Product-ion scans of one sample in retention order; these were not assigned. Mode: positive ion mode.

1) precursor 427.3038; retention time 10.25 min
Mz=427.3050; rel=1.00 | Mz=425.2122; rel=0.08 | Mz=90.9782; rel=0.07 | Mz=290.0609; rel=0.05 | Mz=246.1063; rel=0.05 | Mz=190.9633; rel=0.04 | Mz=206.9152; rel=0.04 | Mz=360.9950; rel=0.04 | Mz=386.9815; rel=0.04 | Mz=425.3288; rel=0.04 | Mz=192.1145; rel=0.04 | Mz=381.2689; rel=0.04 | Mz=425.1743; rel=0.04 | Mz=190.8999; rel=0.04

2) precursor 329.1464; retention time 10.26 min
Mz=90.9775; rel=1.00 | Mz=282.3125; rel=0.55 | Mz=115.0753; rel=0.53 | Mz=178.1042; rel=0.53 | Mz=173.1370; rel=0.43 | Mz=310.3084; rel=0.43 | Mz=140.9705; rel=0.36 | Mz=272.1124; rel=0.28

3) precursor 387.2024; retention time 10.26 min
Mz=387.1969; rel=1.00 | Mz=385.2527; rel=0.24 | Mz=341.1912; rel=0.22 | Mz=385.2878; rel=0.10 | Mz=216.9299; rel=0.05 | Mz=223.0615; rel=0.04 | Mz=384.2492; rel=0.04 | Mz=109.1012; rel=0.03 | Mz=181.0663; rel=0.03 | Mz=237.0979; rel=0.03 | Mz=342.1706; rel=0.03 | Mz=294.9452; rel=0.03 | Mz=227.0891; rel=0.02

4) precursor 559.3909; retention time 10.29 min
Mz=559.3861; rel=1.00 | Mz=557.3848; rel=0.07 | Mz=263.0942; rel=0.06 | Mz=515.3423; rel=0.06 | Mz=556.4334; rel=0.06 | Mz=363.1068; rel=0.06 | Mz=493.4612; rel=0.06 | Mz=556.5432; rel=0.05 | Mz=557.8163; rel=0.05 | Mz=241.1095; rel=0.05 | Mz=515.6606; rel=0.05 | Mz=267.1104; rel=0.05 | Mz=333.3371; rel=0.05 | Mz=525.2585; rel=0.05

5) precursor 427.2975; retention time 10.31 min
Mz=427.3024; rel=1.00 | Mz=90.9754; rel=0.11 | Mz=413.3588; rel=0.07 | Mz=192.9105; rel=0.07 | Mz=200.9753; rel=0.06 | Mz=425.2534; rel=0.06 | Mz=128.9456; rel=0.05 | Mz=188.9726; rel=0.05 | Mz=240.9647; rel=0.04 | Mz=231.0966; rel=0.04 | Mz=358.9636; rel=0.04 | Mz=215.0621; rel=0.03 | Mz=369.7904; rel=0.03 | Mz=425.3552; rel=0.03

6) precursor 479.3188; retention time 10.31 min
Mz=479.3226; rel=1.00 | Mz=311.1537; rel=0.12 | Mz=293.0031; rel=0.10 | Mz=80.9468; rel=0.09 | Mz=124.9352; rel=0.09 | Mz=460.1974; rel=0.09 | Mz=360.2294; rel=0.09 | Mz=421.2577; rel=0.09 | Mz=423.1307; rel=0.09 | Mz=441.3308; rel=0.09 | Mz=134.0331; rel=0.08 | Mz=192.1106; rel=0.08 | Mz=347.1583; rel=0.08 | Mz=422.1784; rel=0.08

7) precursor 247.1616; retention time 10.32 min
Mz=124.0866; rel=1.00 | Mz=125.0879; rel=0.13 | Mz=148.0849; rel=0.09 | Mz=147.0812; rel=0.04 | Mz=201.0732; rel=0.03 | Mz=149.0877; rel=0.03 | Mz=204.0450; rel=0.03 | Mz=80.9464; rel=0.02

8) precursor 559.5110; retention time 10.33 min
Mz=87.0439; rel=1.00 | Mz=515.3139; rel=0.96 | Mz=557.3750; rel=0.88 | Mz=222.9813; rel=0.59 | Mz=459.8026; rel=0.58 | Mz=556.3831; rel=0.57 | Mz=157.1242; rel=0.54 | Mz=227.9515; rel=0.47 | Mz=394.9458; rel=0.47 | Mz=139.1083; rel=0.43 | Mz=469.3352; rel=0.43 | Mz=514.9943; rel=0.43 | Mz=472.7644; rel=0.39 | Mz=204.9938; rel=0.37

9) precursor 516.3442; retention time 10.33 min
Mz=469.3034; rel=1.00 | Mz=216.9248; rel=0.76 | Mz=514.6582; rel=0.55 | Mz=283.2579; rel=0.52 | Mz=191.1033; rel=0.48 | Mz=349.0164; rel=0.48 | Mz=396.2050; rel=0.45 | Mz=455.3221; rel=0.45 | Mz=450.9151; rel=0.43 | Mz=476.9996; rel=0.38 | Mz=168.9223; rel=0.36 | Mz=411.2689; rel=0.34 | Mz=488.1585; rel=0.34 | Mz=514.5441; rel=0.34

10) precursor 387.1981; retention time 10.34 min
Mz=387.1949; rel=1.00 | Mz=385.2586; rel=0.33 | Mz=341.1959; rel=0.15 | Mz=385.2192; rel=0.12 | Mz=80.9457; rel=0.09 | Mz=371.2362; rel=0.09 | Mz=283.1518; rel=0.07 | Mz=305.9382; rel=0.06 | Mz=119.0513; rel=0.04 | Mz=250.9811; rel=0.04 | Mz=384.2746; rel=0.03

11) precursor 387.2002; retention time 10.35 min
Mz=387.1999; rel=1.00 | Mz=385.2541; rel=0.25 | Mz=341.1920; rel=0.14 | Mz=385.2222; rel=0.07 | Mz=134.9924; rel=0.05 | Mz=218.9007; rel=0.04 | Mz=342.1919; rel=0.03 | Mz=220.1033; rel=0.03 | Mz=385.3093; rel=0.03 | Mz=288.8192; rel=0.03 | Mz=90.9741; rel=0.03

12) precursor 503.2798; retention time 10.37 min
Mz=503.2824; rel=1.00 | Mz=457.2726; rel=0.30 | Mz=501.2981; rel=0.13 | Mz=89.0512; rel=0.11 | Mz=442.0668; rel=0.11 | Mz=462.7511; rel=0.09 | Mz=132.0028; rel=0.08 | Mz=436.9993; rel=0.08 | Mz=422.0078; rel=0.08 | Mz=236.2653; rel=0.08 | Mz=275.8989; rel=0.08 | Mz=255.0524; rel=0.07 | Mz=458.2610; rel=0.07 | Mz=128.9514; rel=0.06

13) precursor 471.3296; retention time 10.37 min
Mz=471.3279; rel=1.00 | Mz=203.1519; rel=0.09 | Mz=167.0538; rel=0.09 | Mz=469.4294; rel=0.07 | Mz=96.9215; rel=0.06 | Mz=270.0425; rel=0.06 | Mz=220.9843; rel=0.06 | Mz=117.0896; rel=0.06 | Mz=171.1328; rel=0.05 | Mz=407.0154; rel=0.05 | Mz=349.1516; rel=0.05 | Mz=467.9640; rel=0.05 | Mz=364.8408; rel=0.05 | Mz=386.9552; rel=0.05

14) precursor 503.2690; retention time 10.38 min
Mz=457.2723; rel=1.00 | Mz=501.3654; rel=0.55 | Mz=458.2907; rel=0.37 | Mz=217.1028; rel=0.33 | Mz=463.0081; rel=0.33 | Mz=472.7675; rel=0.32 | Mz=501.3168; rel=0.32 | Mz=177.0094; rel=0.30 | Mz=263.1705; rel=0.29 | Mz=415.2240; rel=0.29 | Mz=140.0643; rel=0.28 | Mz=311.2975; rel=0.28 | Mz=460.2937; rel=0.28 | Mz=150.9305; rel=0.25

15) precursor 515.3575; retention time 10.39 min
Mz=515.3560; rel=1.00 | Mz=380.3654; rel=0.06 | Mz=226.9518; rel=0.05 | Mz=279.0101; rel=0.05 | Mz=103.0121; rel=0.05 | Mz=497.1760; rel=0.04 | Mz=512.4517; rel=0.04 | Mz=349.0835; rel=0.03 | Mz=447.0440; rel=0.03 | Mz=458.9793; rel=0.03 | Mz=472.9635; rel=0.03 | Mz=184.9789; rel=0.03 | Mz=253.1100; rel=0.03 | Mz=256.2624; rel=0.03

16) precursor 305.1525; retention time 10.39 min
Mz=305.1553; rel=1.00 | Mz=303.1425; rel=0.20 | Mz=118.8956; rel=0.14 | Mz=303.1045; rel=0.09 | Mz=227.1319; rel=0.08 | Mz=236.9903; rel=0.08 | Mz=243.2946; rel=0.06 | Mz=180.1031; rel=0.05 | Mz=246.2209; rel=0.05

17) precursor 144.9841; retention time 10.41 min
Mz=121.9656; rel=1.00 | Mz=144.9821; rel=0.22 | Mz=131.9608; rel=0.15 | Mz=123.9681; rel=0.07

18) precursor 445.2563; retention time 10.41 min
Mz=443.2937; rel=1.00 | Mz=399.2326; rel=0.80 | Mz=217.0738; rel=0.25 | Mz=173.0160; rel=0.20 | Mz=443.2033; rel=0.20 | Mz=242.8491; rel=0.19 | Mz=443.7308; rel=0.19 | Mz=184.8900; rel=0.18 | Mz=275.0536; rel=0.18 | Mz=341.1821; rel=0.18 | Mz=80.9515; rel=0.17 | Mz=283.1476; rel=0.17 | Mz=313.1706; rel=0.17 | Mz=399.7427; rel=0.14

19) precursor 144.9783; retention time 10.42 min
Mz=121.9647; rel=1.00 | Mz=144.9810; rel=0.43 | Mz=131.9602; rel=0.12

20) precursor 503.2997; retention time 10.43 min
Mz=501.3438; rel=1.00 | Mz=458.2907; rel=0.41 | Mz=501.3813; rel=0.34 | Mz=457.2781; rel=0.25 | Mz=168.9485; rel=0.21 | Mz=295.9669; rel=0.21 | Mz=500.3055; rel=0.20 | Mz=304.2086; rel=0.19 | Mz=421.8437; rel=0.19 | Mz=460.2531; rel=0.17 | Mz=266.2947; rel=0.16 | Mz=501.1982; rel=0.15 | Mz=399.2389; rel=0.14 | Mz=500.3625; rel=0.14

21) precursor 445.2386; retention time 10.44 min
Mz=445.2402; rel=1.00 | Mz=443.2924; rel=0.24 | Mz=443.3339; rel=0.13 | Mz=399.2354; rel=0.05 | Mz=400.2287; rel=0.04 | Mz=118.0893; rel=0.04 | Mz=128.9484; rel=0.03 | Mz=184.8877; rel=0.03 | Mz=374.9453; rel=0.03 | Mz=397.9557; rel=0.02 | Mz=425.1731; rel=0.02 | Mz=376.9877; rel=0.02 | Mz=401.2495; rel=0.02 | Mz=405.8950; rel=0.02

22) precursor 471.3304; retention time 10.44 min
Mz=471.3282; rel=1.00 | Mz=90.9728; rel=0.05 | Mz=335.1358; rel=0.05 | Mz=469.5372; rel=0.05 | Mz=142.9403; rel=0.05 | Mz=231.0882; rel=0.04 | Mz=232.9771; rel=0.04 | Mz=80.9459; rel=0.04 | Mz=109.1018; rel=0.04 | Mz=304.9989; rel=0.04 | Mz=468.3904; rel=0.04 | Mz=135.0219; rel=0.03 | Mz=293.0161; rel=0.03 | Mz=396.0198; rel=0.03

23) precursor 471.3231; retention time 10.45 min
Mz=471.3275; rel=1.00 | Mz=226.2087; rel=0.05 | Mz=429.9529; rel=0.05 | Mz=468.3683; rel=0.04 | Mz=412.9889; rel=0.04 | Mz=365.1800; rel=0.04 | Mz=469.3390; rel=0.04 | Mz=135.0033; rel=0.04 | Mz=432.9900; rel=0.03 | Mz=316.9213; rel=0.03 | Mz=177.0036; rel=0.03 | Mz=468.5185; rel=0.03 | Mz=343.2234; rel=0.03 | Mz=429.0356; rel=0.03

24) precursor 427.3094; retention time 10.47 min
Mz=90.9739; rel=1.00 | Mz=349.1685; rel=0.71 | Mz=160.9750; rel=0.58 | Mz=409.0019; rel=0.56 | Mz=425.1613; rel=0.56 | Mz=307.2688; rel=0.54 | Mz=226.2519; rel=0.51 | Mz=425.2012; rel=0.47 | Mz=194.0785; rel=0.42 | Mz=254.0965; rel=0.41 | Mz=303.3073; rel=0.39 | Mz=358.9514; rel=0.39 | Mz=384.3685; rel=0.37 | Mz=334.0052; rel=0.36

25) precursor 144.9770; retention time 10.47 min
Mz=121.9656; rel=1.00 | Mz=131.9593; rel=0.12

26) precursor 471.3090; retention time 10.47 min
Mz=469.3040; rel=1.00 | Mz=469.3360; rel=0.87 | Mz=142.9342; rel=0.76 | Mz=310.8364; rel=0.76 | Mz=185.0213; rel=0.70 | Mz=469.3877; rel=0.68 | Mz=120.9872; rel=0.62 | Mz=400.9994; rel=0.62 | Mz=468.4310; rel=0.62 | Mz=267.0738; rel=0.60 | Mz=434.2270; rel=0.54 | Mz=469.2045; rel=0.54 | Mz=433.0143; rel=0.51 | Mz=294.9957; rel=0.46

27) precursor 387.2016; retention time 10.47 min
Mz=387.1989; rel=1.00 | Mz=385.2549; rel=0.34 | Mz=341.1924; rel=0.08 | Mz=359.0392; rel=0.05 | Mz=320.1371; rel=0.05 | Mz=341.1460; rel=0.05 | Mz=251.0130; rel=0.05 | Mz=90.9740; rel=0.04 | Mz=255.0475; rel=0.04 | Mz=250.1790; rel=0.04 | Mz=283.1496; rel=0.04 | Mz=323.9587; rel=0.04 | Mz=343.2049; rel=0.04 | Mz=340.2503; rel=0.03

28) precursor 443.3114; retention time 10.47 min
Mz=341.1915; rel=1.00 | Mz=384.2933; rel=0.98 | Mz=237.0753; rel=0.83 | Mz=87.0397; rel=0.79 | Mz=429.8238; rel=0.71 | Mz=137.0661; rel=0.69 | Mz=441.3058; rel=0.67 | Mz=207.8743; rel=0.64 | Mz=245.0814; rel=0.62 | Mz=400.9940; rel=0.60 | Mz=306.8896; rel=0.55 | Mz=344.9672; rel=0.55 | Mz=373.1862; rel=0.50 | Mz=399.2316; rel=0.45

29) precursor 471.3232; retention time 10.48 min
Mz=471.3265; rel=1.00 | Mz=468.2641; rel=0.07 | Mz=156.0816; rel=0.06 | Mz=430.9902; rel=0.06 | Mz=381.8035; rel=0.05 | Mz=90.9726; rel=0.05 | Mz=217.0773; rel=0.05 | Mz=236.0602; rel=0.04 | Mz=423.3548; rel=0.04 | Mz=429.3967; rel=0.04 | Mz=85.1003; rel=0.04 | Mz=427.3005; rel=0.04 | Mz=469.4412; rel=0.04 | Mz=301.1247; rel=0.04

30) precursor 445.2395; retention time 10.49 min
Mz=445.2432; rel=1.00 | Mz=443.2969; rel=0.27 | Mz=443.3279; rel=0.24 | Mz=443.2392; rel=0.13 | Mz=277.0056; rel=0.06 | Mz=276.9478; rel=0.06 | Mz=282.1311; rel=0.05 | Mz=400.2630; rel=0.05 | Mz=443.2034; rel=0.05 | Mz=381.2722; rel=0.05 | Mz=399.2271; rel=0.05 | Mz=329.1796; rel=0.04 | Mz=442.9210; rel=0.04 | Mz=158.9568; rel=0.04

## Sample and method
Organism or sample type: Homo sapiens
Acquired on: maXis
Study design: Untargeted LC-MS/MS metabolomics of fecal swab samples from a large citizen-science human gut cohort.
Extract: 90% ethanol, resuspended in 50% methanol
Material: feces
Clinical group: healthy
Study: AmericanGut3K dataset
Keywords: Fecal
Repository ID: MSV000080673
